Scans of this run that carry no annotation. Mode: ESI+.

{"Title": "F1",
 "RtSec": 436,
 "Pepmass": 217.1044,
 "mass": [217.1041,204.0545,159.0065,133.9211,176.9557,194.9852,134.8858,172.9854,132.9336,194.9044,194.9413,151.9411,159.0911],
 "I": [1.00,0.15,0.10,0.09,0.09,0.09,0.08,0.08,0.07,0.07,0.07,0.06,0.05]}

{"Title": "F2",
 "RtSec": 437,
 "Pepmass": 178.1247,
 "mass": [178.1223,119.0500,91.0555,136.0365,135.9263,143.9778,120.0823,136.9311],
 "I": [1.00,0.12,0.10,0.07,0.06,0.06,0.05,0.05]}

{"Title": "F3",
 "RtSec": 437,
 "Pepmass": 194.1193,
 "mass": [194.1197,135.0439,89.0457,83.0205,161.9783,152.9949,188.9708,125.9666],
 "I": [1.00,0.14,0.14,0.11,0.11,0.10,0.10,0.09]}

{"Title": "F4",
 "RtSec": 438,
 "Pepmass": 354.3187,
 "mass": [331.3024,354.3188,220.8680,332.3134,270.9778,254.9470,320.0535,331.9176,132.9888,229.9692,220.9946,318.0956,198.0461,219.1027,75.0264,175.0317,257.9243,268.9953,285.1063,217.9199,308.9065,264.9392],
 "I": [1.00,0.59,0.21,0.19,0.17,0.15,0.15,0.15,0.14,0.14,0.12,0.12,0.12,0.12,0.11,0.11,0.11,0.10,0.10,0.10,0.10,0.09]}

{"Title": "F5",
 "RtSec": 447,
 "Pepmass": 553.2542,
 "mass": [553.2592,201.1105,412.7469,166.0571,378.1763,372.0988,446.6678,364.7644,228.9303,235.9511,337.8287,400.3304,379.0100,276.8537,298.3486,115.9617,327.9932,492.0058,401.8290,491.0186,531.0103,218.9553],
 "I": [1.00,0.06,0.06,0.05,0.05,0.05,0.05,0.04,0.04,0.04,0.04,0.04,0.04,0.04,0.04,0.03,0.03,0.03,0.03,0.03,0.03,0.03]}

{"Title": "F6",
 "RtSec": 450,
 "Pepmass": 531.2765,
 "mass": [119.0858,531.2786,263.1248,341.0427,426.7736,232.1046,407.7047,83.0463,171.1134,481.7955,133.0643,264.1356,91.0533,288.9201,509.9570,120.0901,349.1886,404.6953,140.0691,202.9516,307.1138,184.8908],
 "I": [1.00,0.28,0.18,0.16,0.14,0.11,0.11,0.10,0.10,0.10,0.10,0.10,0.09,0.09,0.09,0.09,0.09,0.09,0.09,0.09,0.09,0.08]}

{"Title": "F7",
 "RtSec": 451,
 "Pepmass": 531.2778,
 "mass": [119.0848,531.2710,263.1314,102.9077,128.9565,133.0645,120.0955,280.1389,526.2978,328.0081,212.0191,443.9977,355.0932,322.7797,139.1089,80.9509,163.0891,467.1862,274.0297,271.8890,355.9812,83.0431],
 "I": [1.00,0.26,0.25,0.16,0.14,0.14,0.14,0.14,0.14,0.13,0.13,0.12,0.12,0.11,0.10,0.10,0.10,0.10,0.09,0.09,0.09,0.08]}

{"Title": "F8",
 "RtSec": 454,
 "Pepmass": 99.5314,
 "mass": [97.0096,96.0084,98.0196,88.0226,79.0099,88.0024],
 "I": [1.00,0.81,0.49,0.42,0.36,0.35]}

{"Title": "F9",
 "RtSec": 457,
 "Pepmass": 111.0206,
 "mass": [97.0089,106.0158,96.0100,87.0053,97.0307,109.0124,99.0119,88.0077,79.0195,91.8819,100.0133,111.0203,92.0036,105.0149,108.9857],
 "I": [1.00,0.96,0.65,0.48,0.31,0.29,0.20,0.17,0.17,0.16,0.16,0.16,0.15,0.15,0.11]}

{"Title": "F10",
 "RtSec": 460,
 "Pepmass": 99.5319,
 "mass": [97.0073,87.0034,88.0037,86.0072,97.0247,79.9968],
 "I": [1.00,0.82,0.69,0.54,0.41,0.30]}

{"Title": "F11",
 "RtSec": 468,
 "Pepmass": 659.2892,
 "mass": [659.2908,319.3277,414.7258,188.0832,204.9371,479.3798,570.7913,433.3638,636.0867,132.9887,436.7052,323.0013,391.1657,394.0812,491.1769,596.8923,392.3998,518.9405,265.2212,302.2156,175.0310,458.7498],
 "I": [1.00,0.10,0.08,0.07,0.07,0.06,0.06,0.06,0.06,0.06,0.06,0.06,0.05,0.05,0.05,0.05,0.05,0.05,0.04,0.04,0.04,0.04]}

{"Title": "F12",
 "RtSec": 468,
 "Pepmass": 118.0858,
 "mass": [118.0855,76.9331],
 "I": [1.00,0.10]}

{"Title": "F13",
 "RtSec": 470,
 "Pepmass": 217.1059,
 "mass": [217.1064,133.9297,142.0345,194.9835,204.0526,151.1055,107.0358,153.0678,174.9602,177.0231,140.9925,151.9429,176.9546],
 "I": [1.00,0.18,0.12,0.11,0.11,0.10,0.07,0.07,0.07,0.07,0.06,0.06,0.05]}

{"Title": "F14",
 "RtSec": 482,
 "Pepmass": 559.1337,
 "mass": [559.1290,527.0764,82.9447,445.1401,134.9968,214.0491,518.9670,520.6857,313.1405,282.2299,131.9692,303.1637,333.9723,90.9747,185.1136,276.9221,468.2265,373.1013,389.2276,395.6863,410.7117,458.9798],
 "I": [1.00,0.07,0.05,0.05,0.05,0.05,0.05,0.05,0.05,0.04,0.04,0.04,0.04,0.04,0.04,0.04,0.04,0.04,0.04,0.04,0.04,0.04]}

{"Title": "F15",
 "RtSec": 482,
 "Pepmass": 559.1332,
 "mass": [559.1323,373.0984,537.3452,442.8639,164.9207,302.8623,375.1004,211.0691,522.6669,298.9932,301.0763,434.9053,507.9311,406.8922,226.0526,493.9526,556.3940,269.0010,286.9565,225.0375,282.9412,326.7829],
 "I": [1.00,0.07,0.04,0.04,0.04,0.04,0.04,0.04,0.04,0.04,0.04,0.04,0.04,0.04,0.03,0.03,0.03,0.03,0.03,0.03,0.03,0.03]}

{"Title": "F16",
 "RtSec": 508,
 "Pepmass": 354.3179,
 "mass": [354.3165,331.3025,77.0083,331.3586,145.1057,115.9646,215.0205,82.9438,153.1545,127.0969,313.2841,93.0382,234.9401,118.0754,148.0838,184.0682,228.9016,328.8654,330.8288,352.1996,332.3029,336.8885],
 "I": [1.00,0.70,0.13,0.11,0.11,0.10,0.10,0.09,0.09,0.08,0.08,0.08,0.08,0.07,0.07,0.07,0.07,0.07,0.07,0.07,0.06,0.06]}

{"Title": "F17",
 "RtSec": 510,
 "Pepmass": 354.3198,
 "mass": [354.3159,331.3065,147.0810,95.0144,77.0050,332.3301,313.2855,333.3026,292.8723,349.2986,171.0683,349.3321,332.2962,116.9754,115.9661,152.1143,131.0826,218.0556,123.1146,277.9530,82.9367,260.8668],
 "I": [1.00,0.57,0.14,0.13,0.12,0.12,0.10,0.10,0.09,0.09,0.09,0.08,0.08,0.08,0.08,0.07,0.07,0.07,0.07,0.07,0.06,0.06]}

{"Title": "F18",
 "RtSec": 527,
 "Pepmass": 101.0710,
 "mass": [101.0725,97.0288,89.0061,79.9956],
 "I": [1.00,0.19,0.18,0.09]}

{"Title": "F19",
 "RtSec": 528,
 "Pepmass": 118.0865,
 "mass": [118.0851,76.9340],
 "I": [1.00,0.04]}

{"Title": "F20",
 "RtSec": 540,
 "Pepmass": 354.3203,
 "mass": [331.3026,354.3176,333.3073,252.8770,313.2899,99.0604,127.1538,121.0674,328.0181,146.1028,158.9644,336.0699,75.0268,77.0038,195.1556,113.0810,316.0902,240.0833,95.0185,244.0719,298.0771,351.2393],
 "I": [1.00,0.73,0.21,0.16,0.16,0.15,0.15,0.13,0.13,0.12,0.12,0.12,0.11,0.11,0.10,0.10,0.10,0.08,0.08,0.08,0.08,0.08]}

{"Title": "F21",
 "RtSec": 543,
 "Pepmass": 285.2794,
 "mass": [285.2822,251.9115,113.1343,182.8836,261.8965,156.9807,268.9945,168.0424,222.8671,216.9183,191.9708,207.1380,262.8554,198.8699,196.0986,99.1133,262.8858,210.8889,237.2234,279.9068,256.8828],
 "I": [1.00,0.21,0.16,0.15,0.13,0.12,0.12,0.11,0.11,0.11,0.10,0.10,0.10,0.10,0.09,0.09,0.09,0.08,0.07,0.06,0.05]}

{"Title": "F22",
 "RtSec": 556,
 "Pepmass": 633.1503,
 "mass": [633.1497,333.3136,225.0333,371.0998,225.0611,115.0771,150.0481,316.7677,392.9925,568.6686,630.4746,297.0751,283.0437,361.0272,445.1113,578.7112,126.0336,267.0064,492.2902,426.7440,560.7321,226.9451],
 "I": [1.00,0.06,0.05,0.05,0.04,0.04,0.04,0.04,0.04,0.04,0.04,0.04,0.03,0.03,0.03,0.03,0.03,0.03,0.03,0.03,0.03,0.03]}

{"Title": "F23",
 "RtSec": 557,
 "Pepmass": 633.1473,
 "mass": [633.1476,357.0792,343.7513,299.0708,325.1951,162.9034,371.1113,373.1118,427.7962,584.7571,393.1237,281.0970,373.0862,342.9898,594.5931,223.0607,301.0708,354.0769,359.0306,429.0824,588.6219,631.4755],
 "I": [1.00,0.11,0.07,0.07,0.07,0.07,0.06,0.06,0.06,0.06,0.06,0.06,0.05,0.05,0.05,0.05,0.05,0.05,0.05,0.05,0.05,0.05]}

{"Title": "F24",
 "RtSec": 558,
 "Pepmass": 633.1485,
 "mass": [633.1481,371.1092,328.8064,283.0474,373.1084,631.4334,80.9491,359.0253,226.0413,244.8559,82.9442,357.0746,299.0668,206.9456,459.7065,588.7349,225.0339,289.0114,373.0938,384.7457,82.0247,302.0718],
 "I": [1.00,0.08,0.06,0.05,0.05,0.05,0.05,0.05,0.05,0.05,0.04,0.04,0.04,0.04,0.04,0.04,0.04,0.04,0.04,0.04,0.04,0.04]}

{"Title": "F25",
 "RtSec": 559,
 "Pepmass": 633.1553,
 "mass": [633.1481,356.0767,373.1015,414.6958,549.0228,465.6939,631.4316,198.0095,288.0077,201.1647,567.9673,265.2703,297.0800,425.8773,630.6160,309.0247,541.7952,96.9199,224.0602,264.9017,362.7604,554.9600],
 "I": [1.00,0.18,0.13,0.12,0.12,0.11,0.10,0.09,0.09,0.09,0.09,0.08,0.08,0.08,0.08,0.08,0.08,0.08,0.08,0.08,0.07,0.07]}

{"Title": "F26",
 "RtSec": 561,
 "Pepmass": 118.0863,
 "mass": [118.0865,116.9723,117.9560,117.9400,117.9762],
 "I": [1.00,0.12,0.10,0.07,0.05]}

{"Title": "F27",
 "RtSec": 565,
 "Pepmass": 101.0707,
 "mass": [101.0724,76.9346,83.0587,89.0021],
 "I": [1.00,0.05,0.05,0.04]}

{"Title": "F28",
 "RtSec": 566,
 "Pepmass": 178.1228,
 "mass": [178.1209,122.0566],
 "I": [1.00,0.07]}

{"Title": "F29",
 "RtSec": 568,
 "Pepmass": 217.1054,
 "mass": [217.1049,133.9356,176.9515,97.9931,151.9424,152.9360,80.9480,175.0945],
 "I": [1.00,0.26,0.18,0.09,0.07,0.07,0.05,0.04]}

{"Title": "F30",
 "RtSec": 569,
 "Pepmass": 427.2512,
 "mass": [427.2480,265.0731,184.8914,229.0029,196.9784,180.9874,200.8643,80.9451,213.0108,238.9875,279.0476,194.9605,194.9978,247.0121,293.2088,162.8987,358.0805,135.0029,182.9719,230.9949,233.0003,348.1432],
 "I": [1.00,0.46,0.28,0.27,0.22,0.20,0.20,0.15,0.15,0.15,0.14,0.14,0.14,0.14,0.14,0.13,0.13,0.12,0.11,0.11,0.11,0.11]}

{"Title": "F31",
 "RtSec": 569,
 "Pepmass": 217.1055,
 "mass": [217.1061,174.9549,153.9074,80.9475,135.9359,116.9730],
 "I": [1.00,0.11,0.08,0.07,0.07,0.05]}

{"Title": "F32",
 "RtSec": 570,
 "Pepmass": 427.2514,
 "mass": [427.2512,265.0760,194.9963,197.0104,247.0093,281.0701,210.9843,184.8867,278.9030,284.8136,182.9914,267.0844,341.7762,213.0046,242.8474,214.9830,118.9696,211.9898,296.0753,284.7815,279.0929,170.0359],
 "I": [1.00,0.18,0.16,0.16,0.15,0.14,0.13,0.13,0.13,0.11,0.10,0.10,0.10,0.10,0.09,0.09,0.09,0.08,0.08,0.08,0.07,0.07]}

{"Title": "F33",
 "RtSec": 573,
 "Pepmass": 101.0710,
 "mass": [101.0711,98.0072],
 "I": [1.00,0.18]}

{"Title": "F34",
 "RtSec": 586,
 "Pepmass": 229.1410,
 "mass": [229.1413,185.0903,187.1395,166.0080,165.0013,149.0760,119.9743,132.9595,184.0818,174.0967,186.9815,145.9516,182.9715,204.9650],
 "I": [1.00,0.11,0.11,0.09,0.09,0.08,0.08,0.08,0.08,0.07,0.06,0.06,0.06,0.05]}

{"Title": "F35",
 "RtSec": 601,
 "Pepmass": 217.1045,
 "mass": [217.1026,80.9479,215.2584,133.9304,135.9304,200.1449,174.0880],
 "I": [1.00,0.23,0.13,0.11,0.08,0.06,0.05]}

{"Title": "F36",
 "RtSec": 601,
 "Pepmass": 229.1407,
 "mass": [229.1413,187.0050,148.0961,186.9765,212.0546,90.9773,145.9580,188.8928,172.0569,200.9701],
 "I": [1.00,0.12,0.12,0.11,0.10,0.09,0.08,0.07,0.05,0.05]}

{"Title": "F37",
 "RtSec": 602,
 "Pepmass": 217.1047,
 "mass": [217.1023,137.0722,177.1338,204.1332,80.9492,133.9332,174.9526,147.0683,82.9442],
 "I": [1.00,0.11,0.11,0.11,0.10,0.10,0.10,0.09,0.08]}

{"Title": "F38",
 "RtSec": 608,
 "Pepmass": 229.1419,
 "mass": [229.1412,186.9847,205.0156,186.9440,190.1022,216.1267,129.9702,127.9648,184.8885,191.0242,159.9665,165.9592],
 "I": [1.00,0.20,0.13,0.11,0.11,0.10,0.09,0.08,0.08,0.07,0.06,0.05]}

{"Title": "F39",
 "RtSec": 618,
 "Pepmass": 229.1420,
 "mass": [229.1410,199.1201,211.1194,184.8828,155.0588,131.0600,145.9621,80.9442,142.9926,187.9790,128.9621],
 "I": [1.00,0.10,0.08,0.08,0.08,0.07,0.06,0.05,0.05,0.05,0.05]}

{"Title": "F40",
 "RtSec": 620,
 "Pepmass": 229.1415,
 "mass": [163.9574,176.9760,142.9928,145.9289,188.9783,190.1355],
 "I": [1.00,1.00,0.92,0.92,0.83,0.67]}

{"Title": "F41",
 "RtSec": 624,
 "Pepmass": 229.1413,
 "mass": [229.1442,186.0044,145.9539,211.1220,90.9749,152.0862,173.9593,89.0597,119.9739,216.0753,204.9910,169.0922,186.9831,148.0787,204.9577,134.9619,201.0623],
 "I": [1.00,0.15,0.14,0.14,0.14,0.12,0.12,0.12,0.11,0.10,0.10,0.08,0.07,0.06,0.06,0.06,0.05]}

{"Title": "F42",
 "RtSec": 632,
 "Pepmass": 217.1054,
 "mass": [217.1055,80.9497,198.1300,194.9413,191.0937,174.9546,169.9583,90.9793],
 "I": [1.00,0.14,0.09,0.08,0.07,0.07,0.07,0.06]}

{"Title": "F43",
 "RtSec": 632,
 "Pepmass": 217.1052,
 "mass": [217.1063,133.9304,153.9332,149.0087,134.9990,80.9492,117.0376,213.8765],
 "I": [1.00,0.19,0.12,0.10,0.10,0.09,0.08,0.06]}

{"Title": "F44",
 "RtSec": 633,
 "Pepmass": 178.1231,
 "mass": [178.1205,119.0497,135.9278,91.0556,153.9397,114.9851,101.0966,149.9222],
 "I": [1.00,0.14,0.10,0.06,0.06,0.05,0.04,0.04]}

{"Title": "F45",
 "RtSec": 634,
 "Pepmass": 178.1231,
 "mass": [178.1248,153.9383,119.0549,135.9268,150.1082,101.0979,123.0709],
 "I": [1.00,0.21,0.11,0.07,0.06,0.05,0.05]}

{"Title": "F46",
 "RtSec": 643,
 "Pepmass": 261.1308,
 "mass": [261.1322,236.8917,215.8926,233.9008,184.8918,107.0841,247.8838],
 "I": [1.00,0.07,0.07,0.07,0.06,0.05,0.04]}

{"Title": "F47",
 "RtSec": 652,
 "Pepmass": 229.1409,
 "mass": [229.1426,184.8878,186.9819,211.1198,189.0748,204.9870,119.9612,111.9234,159.0643,190.0984,142.9883,212.1344,195.0306,184.8529],
 "I": [1.00,0.25,0.15,0.07,0.06,0.06,0.06,0.05,0.05,0.04,0.04,0.03,0.03,0.02]}

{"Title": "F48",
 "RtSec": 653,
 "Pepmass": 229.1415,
 "mass": [229.1423,170.0111,184.8840,226.1318,119.9744,196.1218,157.0752,212.0819,206.1721,183.0842,204.9841],
 "I": [1.00,0.10,0.09,0.09,0.08,0.08,0.07,0.07,0.07,0.06,0.06]}

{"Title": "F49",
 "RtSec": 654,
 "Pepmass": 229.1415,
 "mass": [229.1414,163.9654,182.8942,117.9781,119.9774,145.9565,125.0679,163.0022,108.0447],
 "I": [1.00,0.09,0.09,0.08,0.08,0.08,0.07,0.07,0.06]}

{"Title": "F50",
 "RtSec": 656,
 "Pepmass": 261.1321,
 "mass": [261.1296,204.0049,222.1228,259.1147,220.8640,111.0802,209.9005,161.1026,243.8802,149.0584,245.0662],
 "I": [1.00,0.12,0.11,0.10,0.08,0.07,0.07,0.06,0.06,0.06,0.04]}

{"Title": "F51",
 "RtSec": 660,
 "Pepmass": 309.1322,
 "mass": [309.1317,184.8917,80.9464,90.9785,292.1032,168.0348,116.9665,140.9005,307.3151,137.0034,274.0863,82.9440,160.0034,238.9162,307.2166,121.0206,307.1089,276.8752,267.0495,297.9293,133.9826,185.8831],
 "I": [1.00,0.26,0.20,0.18,0.15,0.12,0.12,0.11,0.10,0.10,0.10,0.09,0.09,0.09,0.09,0.09,0.09,0.08,0.08,0.08,0.07,0.07]}

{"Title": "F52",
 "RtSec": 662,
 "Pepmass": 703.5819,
 "mass": [184.0732,683.5645,264.2709,185.0736,520.4979,682.5609,265.2695,184.8864,504.6877,80.9488,521.5094,266.2755,255.1448,366.9975,201.0221,342.8201,534.9075,342.7610,369.7532,407.9590,216.8777,366.7808],
 "I": [1.00,0.18,0.16,0.12,0.11,0.06,0.06,0.06,0.05,0.05,0.04,0.04,0.04,0.04,0.04,0.04,0.03,0.03,0.03,0.03,0.03,0.03]}

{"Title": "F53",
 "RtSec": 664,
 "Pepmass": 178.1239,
 "mass": [178.1206,138.9277,121.0369,137.9192,95.0762,155.9327,135.9292,152.0781],
 "I": [1.00,0.12,0.11,0.10,0.10,0.08,0.07,0.05]}

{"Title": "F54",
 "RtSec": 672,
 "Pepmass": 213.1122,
 "mass": [213.1131,85.1009,173.0950,170.1901,211.1060],
 "I": [1.00,0.12,0.09,0.08,0.07]}

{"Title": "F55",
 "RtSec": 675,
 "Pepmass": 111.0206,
 "mass": [97.0101,106.0153,88.0046,109.0206,89.0021,100.1119,111.0206,88.0230,100.0533,105.8911,100.0088],
 "I": [1.00,0.61,0.31,0.28,0.26,0.18,0.18,0.17,0.15,0.12,0.11]}

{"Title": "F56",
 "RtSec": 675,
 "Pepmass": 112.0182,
 "mass": [97.0100,88.0047,100.0132,98.0078,109.0183,106.0148,107.0131,89.0020,99.0052,105.0052,78.9986,101.0037,94.0004,108.8590,112.0175,97.0392],
 "I": [1.00,0.70,0.50,0.39,0.29,0.27,0.27,0.20,0.15,0.12,0.10,0.09,0.08,0.08,0.07,0.06]}

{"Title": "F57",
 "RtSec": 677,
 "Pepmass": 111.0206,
 "mass": [88.0040,97.0100,106.0162,109.0177,100.0073,107.0173,96.9909,76.9323,103.9551,98.0092],
 "I": [1.00,0.80,0.75,0.33,0.21,0.17,0.12,0.11,0.10,0.09]}

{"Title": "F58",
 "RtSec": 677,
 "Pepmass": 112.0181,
 "mass": [97.0109,98.0077,106.0150,88.0045,100.0138,109.0161,100.9050,78.9999,110.0042,112.0185,110.0303,89.8868,100.9870,90.0063,101.0597],
 "I": [1.00,0.69,0.39,0.34,0.32,0.23,0.12,0.09,0.09,0.08,0.07,0.06,0.06,0.06,0.04]}

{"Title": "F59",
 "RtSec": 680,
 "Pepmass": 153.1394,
 "mass": [153.1395,126.0649],
 "I": [1.00,0.06]}

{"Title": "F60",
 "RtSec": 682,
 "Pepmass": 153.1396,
 "mass": [153.1404,111.0671,125.0784,79.0534,117.9605,127.0898],
 "I": [1.00,0.08,0.08,0.07,0.06,0.06]}

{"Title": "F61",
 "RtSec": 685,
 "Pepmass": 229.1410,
 "mass": [229.1434,189.0876,159.9684,125.0699,164.9662,159.0436,202.8972,181.9773,184.8875,182.9574,166.9697,145.9562,186.9449],
 "I": [1.00,0.10,0.06,0.06,0.06,0.05,0.05,0.05,0.04,0.04,0.04,0.03,0.03]}

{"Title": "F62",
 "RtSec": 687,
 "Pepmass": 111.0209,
 "mass": [97.0101,106.0147,88.0039,89.0013,100.0129,78.9979,109.0200,91.0092,108.8863,88.8629,108.9198],
 "I": [1.00,0.93,0.53,0.24,0.18,0.10,0.10,0.09,0.08,0.06,0.04]}

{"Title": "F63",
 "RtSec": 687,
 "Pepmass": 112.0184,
 "mass": [97.0109,106.0160,88.0048,109.0184,110.0169,99.0033,98.0079,100.0100,85.9765,94.0622,89.0031,91.0124,107.0123,107.8811],
 "I": [1.00,0.62,0.46,0.38,0.18,0.14,0.13,0.09,0.08,0.07,0.07,0.06,0.06,0.06]}

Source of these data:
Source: Mus musculus
Mass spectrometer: maXis
Project: CalTech murine model autism study
Keywords: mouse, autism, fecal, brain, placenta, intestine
